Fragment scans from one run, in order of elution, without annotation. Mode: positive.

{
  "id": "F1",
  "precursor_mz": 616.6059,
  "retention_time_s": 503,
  "ions": [[262.250, 18], [313.278, 9], [314.277, 15], [315.279, 5], [341.303, 8], [342.308, 12], [343.310, 7], [581.542, 100], [616.597, 88]]
}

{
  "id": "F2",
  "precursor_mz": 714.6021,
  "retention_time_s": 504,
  "ions": [[161.128, 3], [295.221, 4], [369.354, 79], [679.582, 4], [697.632, 5], [714.607, 100]]
}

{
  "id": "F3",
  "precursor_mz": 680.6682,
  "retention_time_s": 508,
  "ions": [[383.316, 4], [439.201, 5], [495.267, 20], [551.328, 23], [607.391, 34], [663.456, 100], [680.668, 32]]
}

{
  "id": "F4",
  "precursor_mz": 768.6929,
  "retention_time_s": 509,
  "ions": [[88.112, 12], [102.130, 1], [184.074, 4], [310.300, 1], [324.240, 1], [604.443, 2], [618.470, 2], [627.542, 9], [666.477, 4], [686.441, 4], [686.541, 1], [751.536, 1], [751.681, 1], [768.683, 100]]
}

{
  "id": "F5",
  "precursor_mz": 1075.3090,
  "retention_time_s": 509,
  "ions": [[266.998, 5], [356.085, 6], [371.091, 10], [372.101, 14], [413.250, 6], [413.268, 10], [430.115, 6], [446.129, 7], [505.116, 9], [685.430, 45], [685.470, 8], [808.594, 6], [1040.272, 7], [1075.321, 100]]
}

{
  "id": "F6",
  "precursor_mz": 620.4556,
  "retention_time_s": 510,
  "ions": [[151.073, 11], [191.105, 7], [204.096, 8], [205.117, 5], [415.357, 56], [416.367, 5], [537.252, 8], [602.573, 11], [620.455, 100]]
}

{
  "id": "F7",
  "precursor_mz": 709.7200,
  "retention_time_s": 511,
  "ions": [[88.112, 17], [236.237, 4], [495.260, 2], [496.245, 2], [496.266, 5], [552.335, 5], [604.595, 8], [604.622, 4], [607.378, 7], [608.403, 15], [622.611, 4], [664.448, 19], [664.473, 12], [709.714, 100]]
}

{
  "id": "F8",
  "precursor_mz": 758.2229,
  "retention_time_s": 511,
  "ions": [[147.065, 3], [207.033, 2], [221.084, 6], [267.000, 1], [281.051, 25], [295.104, 1], [326.967, 2], [341.018, 12], [355.070, 8], [415.038, 8], [429.089, 14], [503.108, 21], [741.199, 1], [758.221, 100]]
}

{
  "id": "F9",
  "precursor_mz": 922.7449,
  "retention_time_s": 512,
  "ions": [[301.140, 9], [577.510, 11], [589.477, 6], [644.590, 100], [837.687, 21]]
}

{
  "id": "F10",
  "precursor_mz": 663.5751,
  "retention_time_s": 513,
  "ions": [[369.352, 21], [383.139, 8], [439.203, 26], [495.265, 88], [551.325, 86], [607.386, 100], [645.644, 8], [663.568, 23]]
}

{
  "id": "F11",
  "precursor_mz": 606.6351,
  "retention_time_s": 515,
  "ions": [[266.284, 80], [284.295, 17], [340.357, 28], [588.608, 100]]
}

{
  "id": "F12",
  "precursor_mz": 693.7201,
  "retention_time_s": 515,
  "ions": [[88.113, 39], [302.147, 31], [337.268, 19], [395.350, 27], [396.365, 19], [413.265, 39], [414.270, 87], [415.270, 61], [606.619, 32], [612.593, 21], [630.590, 21], [630.612, 34], [648.635, 36], [658.598, 100]]
}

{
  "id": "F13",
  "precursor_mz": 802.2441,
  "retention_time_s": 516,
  "ions": [[59.062, 6], [60.078, 1], [139.124, 2], [184.075, 8], [219.179, 1], [742.557, 3], [749.538, 3], [802.255, 100]]
}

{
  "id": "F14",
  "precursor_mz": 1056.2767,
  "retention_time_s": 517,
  "ions": [[223.064, 1], [266.999, 2], [281.051, 3], [297.082, 1], [341.019, 5], [355.070, 15], [371.103, 17], [429.089, 8], [445.121, 12], [503.110, 2], [519.139, 2], [1056.280, 100]]
}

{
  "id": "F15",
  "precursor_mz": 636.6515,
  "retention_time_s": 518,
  "ions": [[264.268, 31], [278.283, 6], [282.277, 4], [600.606, 9], [618.618, 100]]
}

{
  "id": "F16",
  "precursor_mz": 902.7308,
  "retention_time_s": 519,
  "ions": [[293.211, 4], [549.486, 1], [575.505, 10], [603.464, 2], [605.477, 10], [611.464, 1], [629.476, 16], [631.493, 4], [843.617, 5], [843.651, 2], [867.712, 4], [885.713, 4], [885.755, 1], [902.723, 100]]
}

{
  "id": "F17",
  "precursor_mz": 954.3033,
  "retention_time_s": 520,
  "ions": [[237.083, 30], [238.075, 6], [601.537, 3], [637.476, 5], [639.483, 5], [663.497, 5], [785.980, 4], [869.603, 4], [895.669, 3], [905.222, 4], [905.245, 8], [919.729, 13], [937.738, 7], [954.310, 100]]
}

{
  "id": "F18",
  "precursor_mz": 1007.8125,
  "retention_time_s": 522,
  "ions": [[282.276, 66], [310.307, 9], [310.328, 7], [611.538, 29], [703.584, 5], [722.497, 6], [727.565, 17], [728.560, 13], [728.583, 5], [729.539, 14], [729.571, 33], [906.734, 11], [947.706, 9], [990.794, 100]]
}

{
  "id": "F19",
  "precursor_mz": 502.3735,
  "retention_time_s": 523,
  "ions": [[71.089, 1], [88.113, 7], [133.087, 4], [165.090, 5], [229.146, 2], [291.215, 3], [335.268, 2], [359.210, 7], [359.229, 3], [369.343, 3], [485.324, 12], [485.349, 18], [485.364, 16], [502.374, 100]]
}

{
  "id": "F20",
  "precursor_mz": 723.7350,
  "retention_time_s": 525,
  "ions": [[59.062, 7], [88.112, 8], [369.352, 62], [370.354, 84], [439.206, 4], [495.266, 11], [551.326, 15], [607.389, 23], [618.618, 8], [663.455, 100], [688.578, 14], [706.499, 18], [706.578, 6], [723.731, 46]]
}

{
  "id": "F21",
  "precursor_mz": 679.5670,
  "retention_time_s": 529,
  "ions": [[59.061, 10], [293.207, 30], [311.226, 18], [369.354, 100], [511.250, 25], [567.291, 7], [581.531, 7], [623.371, 11], [644.540, 4], [644.576, 9], [661.650, 16], [662.449, 22], [662.637, 15], [679.575, 63]]
}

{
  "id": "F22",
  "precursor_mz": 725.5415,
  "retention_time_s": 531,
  "ions": [[88.113, 3], [335.132, 1], [357.198, 4], [357.219, 2], [369.353, 5], [370.356, 2], [553.334, 1], [609.378, 2], [638.638, 1], [664.457, 5], [665.449, 6], [690.624, 2], [707.599, 1], [725.550, 100]]
}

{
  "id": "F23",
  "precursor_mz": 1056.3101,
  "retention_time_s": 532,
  "ions": [[223.065, 8], [266.992, 7], [267.006, 8], [281.055, 22], [297.074, 11], [341.018, 35], [355.066, 76], [371.100, 100], [429.090, 25], [445.112, 27], [445.133, 27], [505.105, 9], [519.158, 7], [996.542, 7]]
}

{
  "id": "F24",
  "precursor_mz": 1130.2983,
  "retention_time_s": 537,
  "ions": [[266.998, 1], [281.050, 3], [297.082, 1], [341.016, 4], [355.070, 11], [371.101, 15], [415.035, 1], [429.089, 7], [445.119, 10], [503.107, 2], [519.138, 2], [1130.297, 100]]
}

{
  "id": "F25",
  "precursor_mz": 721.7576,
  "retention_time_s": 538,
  "ions": [[59.064, 32], [88.112, 21], [369.339, 9], [369.362, 5], [370.358, 12], [397.283, 18], [451.221, 5], [580.544, 8], [634.654, 5], [634.686, 9], [686.609, 10], [721.753, 100]]
}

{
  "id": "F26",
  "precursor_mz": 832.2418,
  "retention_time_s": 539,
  "ions": [[207.032, 2], [221.084, 8], [266.999, 3], [281.051, 15], [295.104, 2], [341.019, 6], [355.071, 40], [400.984, 2], [415.036, 6], [429.089, 8], [503.109, 8], [577.129, 4], [815.213, 3], [832.242, 100]]
}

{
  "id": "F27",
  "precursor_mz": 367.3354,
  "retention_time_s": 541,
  "ions": [[88.113, 100], [89.116, 33], [322.309, 4], [367.335, 34]]
}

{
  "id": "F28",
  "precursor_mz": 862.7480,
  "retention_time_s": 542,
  "ions": [[549.486, 18], [551.496, 5], [571.472, 16], [573.490, 9], [575.502, 7], [599.505, 4], [809.682, 4], [827.711, 94], [845.724, 6], [862.742, 100]]
}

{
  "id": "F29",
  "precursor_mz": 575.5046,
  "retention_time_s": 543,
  "ions": [[95.083, 1], [109.101, 1], [149.023, 8], [150.025, 5], [205.086, 9], [206.087, 6], [279.160, 21], [280.162, 20], [297.194, 3], [573.663, 1], [575.502, 100]]
}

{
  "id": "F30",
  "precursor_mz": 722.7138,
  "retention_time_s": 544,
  "ions": [[59.062, 18], [369.351, 19], [425.365, 18], [449.363, 10], [463.378, 10], [477.408, 4], [561.499, 6], [575.504, 9], [589.515, 4], [607.555, 8], [705.495, 8], [705.517, 4], [705.701, 4], [722.711, 100]]
}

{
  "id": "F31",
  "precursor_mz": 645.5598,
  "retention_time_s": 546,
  "ions": [[243.210, 4], [367.339, 16], [369.352, 100], [645.562, 85]]
}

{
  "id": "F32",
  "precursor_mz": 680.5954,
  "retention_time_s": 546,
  "ions": [[369.352, 10], [495.267, 17], [551.328, 20], [607.392, 30], [645.559, 5], [663.455, 100]]
}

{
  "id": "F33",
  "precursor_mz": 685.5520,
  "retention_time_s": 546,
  "ions": [[317.210, 8], [369.352, 5], [411.347, 22], [412.348, 44], [439.376, 29], [440.380, 59], [467.408, 48], [468.414, 100], [495.440, 15], [496.440, 42], [524.476, 13]]
}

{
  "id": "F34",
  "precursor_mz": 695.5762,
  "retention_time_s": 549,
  "ions": [[327.235, 4], [369.353, 34], [579.538, 3], [580.536, 49], [695.577, 100]]
}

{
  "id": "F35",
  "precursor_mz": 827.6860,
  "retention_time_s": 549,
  "ions": [[59.062, 25], [184.072, 38], [458.368, 34], [549.498, 56], [551.488, 28], [551.512, 56], [551.529, 38], [687.586, 74], [711.544, 64], [711.583, 59], [767.818, 33], [769.604, 100], [792.534, 23], [810.637, 34]]
}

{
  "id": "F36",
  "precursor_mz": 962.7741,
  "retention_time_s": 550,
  "ions": [[599.503, 3], [601.520, 18], [623.504, 2], [625.516, 6], [645.491, 2], [647.508, 3], [927.745, 41], [945.754, 2], [962.775, 100]]
}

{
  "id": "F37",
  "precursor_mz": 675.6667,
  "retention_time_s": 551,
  "ions": [[360.351, 22], [640.627, 100], [675.666, 12]]
}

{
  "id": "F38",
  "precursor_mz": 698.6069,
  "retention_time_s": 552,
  "ions": [[294.210, 2], [367.337, 4], [369.352, 28], [370.352, 4], [371.354, 2], [425.365, 4], [439.375, 8], [453.386, 4], [453.404, 5], [481.423, 11], [509.442, 4], [509.469, 3], [681.604, 2], [698.612, 100]]
}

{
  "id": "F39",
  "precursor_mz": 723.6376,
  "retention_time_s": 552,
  "ions": [[59.063, 6], [369.348, 1], [439.194, 2], [495.262, 2], [551.332, 4], [607.387, 6], [663.452, 28], [664.480, 1], [665.652, 2], [723.637, 100]]
}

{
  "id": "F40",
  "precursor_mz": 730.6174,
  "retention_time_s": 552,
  "ions": [[243.209, 5], [327.225, 5], [369.349, 100], [695.434, 5], [695.576, 18], [695.602, 8], [712.601, 5]]
}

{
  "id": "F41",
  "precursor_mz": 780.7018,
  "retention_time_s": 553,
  "ions": [[88.115, 7], [118.123, 7], [474.341, 9], [507.392, 7], [523.470, 9], [549.487, 30], [549.505, 10], [575.504, 7], [577.518, 100], [640.624, 11], [727.635, 6], [733.583, 9], [745.611, 29], [745.651, 18]]
}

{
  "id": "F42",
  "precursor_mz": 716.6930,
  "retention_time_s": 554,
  "ions": [[59.062, 13], [370.352, 1], [575.491, 1], [699.577, 1], [699.606, 2], [699.634, 1], [714.256, 1], [714.405, 1], [716.692, 100]]
}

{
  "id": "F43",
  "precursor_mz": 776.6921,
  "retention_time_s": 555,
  "ions": [[88.112, 100], [503.371, 74], [574.485, 31], [577.517, 92], [640.625, 93], [640.654, 48], [675.661, 21], [716.459, 20], [716.566, 20], [758.572, 20], [758.647, 50], [758.760, 45], [759.624, 40], [759.723, 30]]
}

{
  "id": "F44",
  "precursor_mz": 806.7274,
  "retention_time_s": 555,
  "ions": [[88.113, 8], [184.071, 8], [343.256, 5], [521.452, 7], [533.424, 6], [547.471, 11], [549.484, 8], [575.501, 100], [577.509, 4], [603.531, 8], [702.598, 32], [789.651, 8]]
}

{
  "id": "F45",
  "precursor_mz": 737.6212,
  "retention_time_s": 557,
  "ions": [[437.363, 32], [438.367, 52], [439.378, 59], [440.381, 100], [463.379, 56], [464.382, 71], [492.414, 20], [519.442, 17], [520.445, 41], [548.476, 17], [550.487, 23], [575.501, 18], [576.508, 81], [604.538, 21]]
}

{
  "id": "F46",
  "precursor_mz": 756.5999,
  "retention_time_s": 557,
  "ions": [[184.066, 2], [337.241, 18], [397.300, 3], [633.536, 1], [696.582, 22], [696.622, 4], [756.604, 100]]
}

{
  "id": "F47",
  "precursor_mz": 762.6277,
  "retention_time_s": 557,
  "ions": [[463.379, 52], [465.392, 100], [467.407, 13], [489.394, 12], [491.408, 37], [517.422, 20], [519.440, 17], [545.453, 37], [547.471, 10], [573.485, 33], [575.502, 12], [601.520, 55], [680.615, 47], [745.632, 18]]
}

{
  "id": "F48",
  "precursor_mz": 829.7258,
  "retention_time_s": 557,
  "ions": [[184.072, 2], [243.213, 2], [261.221, 5], [313.267, 2], [551.506, 17], [573.491, 19], [680.609, 2], [687.555, 2], [687.577, 2], [811.701, 2], [811.730, 4], [812.686, 4], [812.740, 1], [829.723, 100]]
}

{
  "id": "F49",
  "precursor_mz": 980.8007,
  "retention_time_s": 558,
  "ions": [[640.476, 2], [687.579, 2], [701.617, 3], [895.737, 47], [898.745, 8], [918.733, 6], [920.560, 3], [922.771, 12], [927.787, 3], [945.804, 3], [980.803, 100]]
}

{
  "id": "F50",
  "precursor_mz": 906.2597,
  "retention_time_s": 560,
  "ions": [[207.031, 2], [221.084, 6], [266.999, 2], [281.051, 8], [295.103, 3], [341.019, 9], [355.071, 22], [400.983, 2], [415.038, 2], [429.090, 31], [503.108, 4], [651.147, 1], [889.232, 3], [906.260, 100]]
}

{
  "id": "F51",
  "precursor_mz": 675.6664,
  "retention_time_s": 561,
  "ions": [[360.351, 14], [640.628, 100], [675.663, 17]]
}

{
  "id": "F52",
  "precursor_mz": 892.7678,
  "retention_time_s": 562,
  "ions": [[575.503, 45], [577.518, 39], [601.514, 59], [603.535, 10], [827.664, 5], [839.751, 6], [857.754, 100], [875.768, 13]]
}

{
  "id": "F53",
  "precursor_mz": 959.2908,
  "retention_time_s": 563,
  "ions": [[71.062, 7], [88.113, 3], [605.531, 4], [605.557, 3], [647.508, 6], [648.512, 5], [663.452, 8], [664.454, 21], [680.625, 7], [681.499, 4], [681.610, 4], [899.517, 4], [899.560, 4], [959.284, 100]]
}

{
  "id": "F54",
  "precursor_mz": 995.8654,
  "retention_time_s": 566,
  "ions": [[301.141, 5], [717.598, 100]]
}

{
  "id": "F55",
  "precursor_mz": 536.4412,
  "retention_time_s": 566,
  "ions": [[159.124, 7], [171.111, 5], [181.093, 5], [185.131, 5], [207.034, 4], [209.136, 6], [211.144, 4], [256.214, 6], [281.055, 32], [415.040, 13], [444.370, 40], [467.367, 11], [503.101, 4], [536.436, 100]]
}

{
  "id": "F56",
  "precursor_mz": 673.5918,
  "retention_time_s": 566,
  "ions": [[161.132, 3], [305.252, 5], [367.331, 15], [369.353, 76], [673.596, 100]]
}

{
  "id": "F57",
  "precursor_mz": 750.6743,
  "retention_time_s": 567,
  "ions": [[88.113, 24], [451.374, 2], [453.393, 5], [465.395, 1], [477.382, 1], [477.404, 3], [479.405, 2], [493.423, 2], [521.451, 1], [549.486, 4], [561.484, 1], [563.499, 1], [575.505, 2], [750.668, 100]]
}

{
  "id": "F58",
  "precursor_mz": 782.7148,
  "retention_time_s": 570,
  "ions": [[88.113, 23], [184.071, 100], [502.407, 9], [523.457, 11], [523.486, 9], [551.466, 5], [551.499, 78], [579.543, 6], [599.503, 13], [723.471, 9], [723.542, 6], [747.604, 18], [747.644, 8], [765.680, 22]]
}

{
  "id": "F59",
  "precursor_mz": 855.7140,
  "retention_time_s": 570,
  "ions": [[59.064, 4], [259.205, 2], [551.510, 2], [565.510, 1], [566.527, 1], [577.486, 1], [770.623, 5], [795.620, 1], [819.588, 2], [837.714, 2], [838.619, 3], [838.673, 2], [838.703, 1], [855.719, 100]]
}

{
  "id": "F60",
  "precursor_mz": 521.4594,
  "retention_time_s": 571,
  "ions": [[57.075, 17], [130.159, 8], [147.069, 9], [264.269, 48], [265.276, 73], [343.005, 41], [504.291, 100], [505.107, 33]]
}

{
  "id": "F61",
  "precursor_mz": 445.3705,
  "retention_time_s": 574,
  "ions": [[165.054, 20], [165.089, 23], [186.120, 21], [220.969, 32], [307.309, 31], [341.010, 68], [341.020, 51], [359.023, 22], [417.373, 100], [427.351, 73], [428.372, 73], [428.404, 24], [429.063, 16], [429.086, 41]]
}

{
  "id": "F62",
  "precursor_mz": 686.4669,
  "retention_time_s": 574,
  "ions": [[149.021, 26], [167.034, 14], [279.160, 37], [279.188, 5], [341.018, 15], [342.018, 12], [355.075, 5], [357.081, 4], [365.328, 4], [390.039, 4], [391.281, 100], [429.099, 12], [431.077, 16], [431.102, 7]]
}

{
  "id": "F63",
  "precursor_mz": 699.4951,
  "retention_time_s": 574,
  "ions": [[184.072, 1], [369.346, 2], [370.361, 3], [425.387, 3], [426.413, 2], [429.236, 2], [429.304, 2], [579.531, 18], [579.573, 3], [601.508, 18], [601.536, 7], [664.628, 9], [682.487, 2], [699.494, 100]]
}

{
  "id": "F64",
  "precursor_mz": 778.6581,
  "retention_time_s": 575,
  "ions": [[221.047, 13], [473.327, 23], [491.340, 5], [576.500, 4], [577.510, 6], [725.612, 7], [743.623, 64], [760.648, 4], [760.728, 6], [760.757, 10], [761.623, 10], [761.669, 5], [769.655, 5], [778.667, 100]]
}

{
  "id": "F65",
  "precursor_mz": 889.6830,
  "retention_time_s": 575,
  "ions": [[574.502, 2], [576.493, 2], [576.527, 2], [577.519, 3], [578.526, 5], [592.499, 2], [601.527, 2], [615.508, 2], [616.479, 2], [616.513, 1], [769.613, 2], [854.722, 4], [872.734, 8], [889.689, 100]]
}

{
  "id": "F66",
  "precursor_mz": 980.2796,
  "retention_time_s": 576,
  "ions": [[147.064, 1], [207.031, 2], [221.084, 6], [266.998, 1], [281.051, 14], [295.102, 3], [341.018, 7], [355.070, 15], [369.123, 2], [415.036, 4], [429.089, 22], [503.108, 19], [963.257, 4], [980.278, 100]]
}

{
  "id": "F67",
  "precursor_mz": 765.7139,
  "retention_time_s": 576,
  "ions": [[465.394, 36], [466.395, 51], [467.408, 67], [468.412, 94], [491.410, 57], [492.411, 100], [519.441, 16], [520.441, 30], [548.476, 34], [550.492, 21], [575.503, 24], [576.505, 84], [578.523, 33], [604.534, 24]]
}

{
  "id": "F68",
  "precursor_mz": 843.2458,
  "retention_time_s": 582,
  "ions": [[543.435, 9], [545.455, 100], [546.460, 33], [547.467, 65], [548.472, 20], [571.471, 30], [572.475, 10], [573.483, 8], [597.486, 37], [598.489, 13], [599.503, 35], [600.508, 16], [825.697, 39], [826.696, 26]]
}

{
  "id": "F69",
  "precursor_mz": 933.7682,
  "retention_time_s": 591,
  "ions": [[59.065, 2], [519.433, 1], [634.532, 2], [636.523, 3], [797.644, 2], [848.708, 4], [873.659, 20], [873.716, 5], [874.647, 5], [875.719, 7], [916.736, 2], [923.687, 3], [923.726, 4], [933.772, 100]]
}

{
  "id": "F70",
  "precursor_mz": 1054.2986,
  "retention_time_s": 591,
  "ions": [[147.066, 1], [207.032, 2], [221.085, 7], [281.052, 11], [295.104, 3], [341.019, 5], [355.071, 23], [369.123, 2], [415.038, 3], [429.091, 15], [503.109, 13], [577.130, 4], [1037.276, 6], [1054.298, 100]]
}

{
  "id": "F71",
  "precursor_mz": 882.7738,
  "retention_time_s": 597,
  "ions": [[197.080, 39], [198.083, 16], [561.486, 15], [583.469, 11], [585.485, 50], [587.501, 57], [589.517, 7], [597.484, 38], [599.503, 15], [601.517, 20], [623.503, 7], [847.704, 10], [864.815, 13], [865.718, 100]]
}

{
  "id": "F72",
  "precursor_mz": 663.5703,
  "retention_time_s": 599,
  "ions": [[327.073, 4], [369.351, 22], [383.140, 15], [439.203, 29], [495.267, 80], [551.328, 73], [607.392, 100], [663.569, 19]]
}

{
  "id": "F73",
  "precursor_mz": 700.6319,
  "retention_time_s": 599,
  "ions": [[143.015, 11], [413.308, 22], [580.547, 5], [602.520, 5], [683.605, 100], [700.629, 63]]
}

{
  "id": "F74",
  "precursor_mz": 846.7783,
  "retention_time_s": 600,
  "ions": [[546.457, 34], [547.468, 53], [548.476, 66], [549.481, 100], [550.492, 90], [551.493, 95], [572.475, 52], [573.480, 74], [574.490, 48], [575.497, 61], [577.504, 28], [600.508, 45], [601.510, 70], [829.719, 98]]
}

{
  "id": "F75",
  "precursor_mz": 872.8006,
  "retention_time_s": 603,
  "ions": [[261.221, 6], [572.474, 11], [573.485, 31], [574.491, 59], [575.497, 87], [576.507, 74], [577.511, 81], [597.489, 15], [598.493, 54], [599.496, 74], [600.505, 19], [601.511, 24], [837.725, 15], [855.736, 100]]
}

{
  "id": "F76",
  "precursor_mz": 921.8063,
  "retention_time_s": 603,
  "ions": [[311.237, 7], [574.488, 6], [575.502, 66], [576.506, 100], [599.503, 8], [600.505, 14], [602.519, 8], [622.491, 7], [623.504, 14], [624.506, 27], [647.502, 13], [648.507, 32], [650.520, 5], [904.747, 40]]
}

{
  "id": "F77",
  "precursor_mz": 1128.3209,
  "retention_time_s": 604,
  "ions": [[207.032, 1], [221.084, 5], [281.051, 6], [295.103, 2], [341.017, 4], [355.070, 15], [369.122, 2], [415.036, 2], [429.089, 18], [503.108, 6], [577.125, 2], [651.139, 1], [1111.293, 6], [1128.315, 100]]
}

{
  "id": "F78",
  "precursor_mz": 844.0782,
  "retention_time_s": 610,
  "ions": [[523.479, 96], [549.489, 73], [573.502, 100], [601.503, 26], [826.804, 90]]
}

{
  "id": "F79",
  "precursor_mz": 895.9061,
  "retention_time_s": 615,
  "ions": [[88.114, 38], [551.498, 97], [575.497, 70], [577.511, 32], [598.482, 32], [600.500, 40], [623.504, 49], [623.533, 25], [830.650, 46], [860.738, 51], [878.730, 100], [892.842, 27]]
}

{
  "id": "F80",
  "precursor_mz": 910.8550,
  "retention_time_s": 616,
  "ions": [[287.236, 8], [563.505, 14], [577.519, 16], [589.518, 100], [591.536, 16], [611.503, 22], [612.607, 14], [613.518, 21], [623.504, 22], [625.518, 12], [637.515, 13], [828.717, 8], [892.847, 88], [893.755, 47]]
}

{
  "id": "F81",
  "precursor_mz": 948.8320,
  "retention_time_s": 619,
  "ions": [[311.237, 5], [339.290, 4], [601.518, 14], [603.536, 100], [625.519, 8], [627.536, 17], [647.504, 15], [649.520, 30], [651.534, 13], [931.777, 24]]
}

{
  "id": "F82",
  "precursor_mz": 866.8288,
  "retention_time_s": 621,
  "ions": [[59.060, 8], [88.113, 49], [236.235, 10], [550.468, 12], [551.505, 100], [578.530, 6], [579.557, 21], [586.582, 17], [586.608, 12], [778.559, 14], [785.795, 14]]
}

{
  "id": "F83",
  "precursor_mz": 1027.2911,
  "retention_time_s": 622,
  "ions": [[266.995, 4], [281.050, 7], [342.010, 22], [355.069, 21], [371.109, 33], [372.102, 4], [446.117, 21], [1027.288, 100]]
}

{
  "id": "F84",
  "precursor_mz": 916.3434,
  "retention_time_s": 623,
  "ions": [[610.872, 8], [611.879, 69], [612.885, 65], [613.892, 30], [614.893, 4], [916.339, 100]]
}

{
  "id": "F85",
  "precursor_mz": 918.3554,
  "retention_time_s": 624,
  "ions": [[612.885, 26], [613.891, 100], [614.897, 27], [918.352, 90]]
}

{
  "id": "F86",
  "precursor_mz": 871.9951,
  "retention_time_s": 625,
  "ions": [[264.263, 51], [573.496, 100], [574.502, 58], [574.522, 25], [575.490, 84], [577.516, 38], [589.583, 25], [598.486, 43], [599.493, 34], [599.524, 34], [601.513, 51], [854.731, 61], [854.870, 81], [857.759, 41]]
}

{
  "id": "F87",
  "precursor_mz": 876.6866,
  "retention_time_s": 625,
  "ions": [[575.504, 37], [576.508, 85], [577.512, 100], [578.522, 83], [579.526, 82], [601.520, 32], [602.523, 90], [603.526, 98], [604.541, 9], [605.540, 11], [841.755, 7], [859.769, 35], [873.992, 5]]
}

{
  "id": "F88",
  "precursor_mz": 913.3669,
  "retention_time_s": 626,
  "ions": [[607.855, 7], [608.862, 83], [609.869, 100], [610.876, 81], [611.879, 54], [612.887, 33], [613.891, 14], [894.867, 10], [895.872, 6]]
}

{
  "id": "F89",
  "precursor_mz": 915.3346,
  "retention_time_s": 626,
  "ions": [[609.866, 5], [610.874, 42], [611.880, 46], [612.886, 29], [613.893, 11], [915.336, 100]]
}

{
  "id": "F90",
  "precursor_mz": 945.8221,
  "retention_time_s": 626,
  "ions": [[88.113, 100], [89.071, 4], [89.116, 10], [879.750, 6]]
}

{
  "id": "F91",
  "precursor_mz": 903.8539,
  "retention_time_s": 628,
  "ions": [[578.521, 10], [579.523, 15], [600.508, 15], [601.514, 35], [602.522, 59], [603.527, 86], [604.532, 100], [605.543, 69], [606.544, 58], [607.559, 9], [629.537, 17], [630.542, 18], [868.786, 8], [886.788, 59]]
}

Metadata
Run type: pooled QC
Method: positive mode QTOF
Project: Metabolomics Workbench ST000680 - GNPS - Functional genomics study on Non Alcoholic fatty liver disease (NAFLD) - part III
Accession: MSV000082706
